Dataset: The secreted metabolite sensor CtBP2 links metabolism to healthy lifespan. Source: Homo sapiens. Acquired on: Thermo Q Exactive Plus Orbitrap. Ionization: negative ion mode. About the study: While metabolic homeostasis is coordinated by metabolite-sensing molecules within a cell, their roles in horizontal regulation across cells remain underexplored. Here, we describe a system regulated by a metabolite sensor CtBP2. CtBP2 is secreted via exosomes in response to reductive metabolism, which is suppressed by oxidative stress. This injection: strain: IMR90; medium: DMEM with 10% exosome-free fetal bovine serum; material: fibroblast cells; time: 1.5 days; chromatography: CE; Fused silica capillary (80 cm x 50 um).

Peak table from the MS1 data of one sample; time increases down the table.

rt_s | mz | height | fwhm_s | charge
141 | 196.945 | 1.0e4 | 5 | -
141 | 408.856 | 9.0e3 | 4 | -
141 | 370.814 | 8.9e3 | 2 | -
141 | 76.970 | 8.3e3 | 2 | -
141 | 394.859 | 7.3e3 | 4 | -
141 | 214.936 | 6.2e3 | 3 | -
141 | 426.867 | 5.9e3 | 4 | -
141 | 334.838 | 5.8e3 | 3 | -
141 | 506.747 | 5.7e3 | 5 | -
142 | 160.949 | 3.2e4 | 5 | -
142 | 308.814 | 2.2e4 | 6 | -
142 | 192.957 | 1.7e4 | 10 | -
142 | 406.791 | 1.6e4 | 8 | -
142 | 310.880 | 1.2e4 | 7 | -
142 | 366.846 | 9.6e3 | 5 | -
142 | 332.859 | 7.9e3 | 3 | -
142 | 116.959 | 7.2e3 | 4 | -
142 | 580.679 | 5.1e3 | 4 | -
142 | 368.835 | 2.8e4 | 9 | -
142 | 272.838 | 1.4e4 | 4 | -
142 | 236.861 | 1.3e4 | 6 | -
142 | 190.892 | 7.2e3 | 8 | -
142 | 306.825 | 6.1e3 | 5 | -
142 | 370.833 | 5.8e3 | 7 | -
142 | 310.812 | 5.8e3 | 5 | -
142 | 386.791 | 5.7e3 | 6 | -
142 | 134.925 | 5.4e3 | 15 | -
142 | 464.823 | 5.4e3 | 7 | -
142 | 404.802 | 5.2e3 | 5 | -
143 | 252.848 | 1.1e4 | 6 | -
143 | 270.858 | 9.0e3 | 7 | -
143 | 268.869 | 8.0e3 | 6 | -
143 | 542.723 | 6.7e3 | 6 | -
143 | 234.882 | 5.1e3 | 6 | -
143 | 504.768 | 1.5e4 | 11 | -
143 | 176.936 | 1.0e4 | 3 | -
143 | 154.947 | 7.2e3 | 15 | -
144 | 232.848 | 5.7e3 | 7 | -
145 | 640.700 | 6.3e3 | 9 | -
145 | 196.926 | 2.1e4 | 11 | -
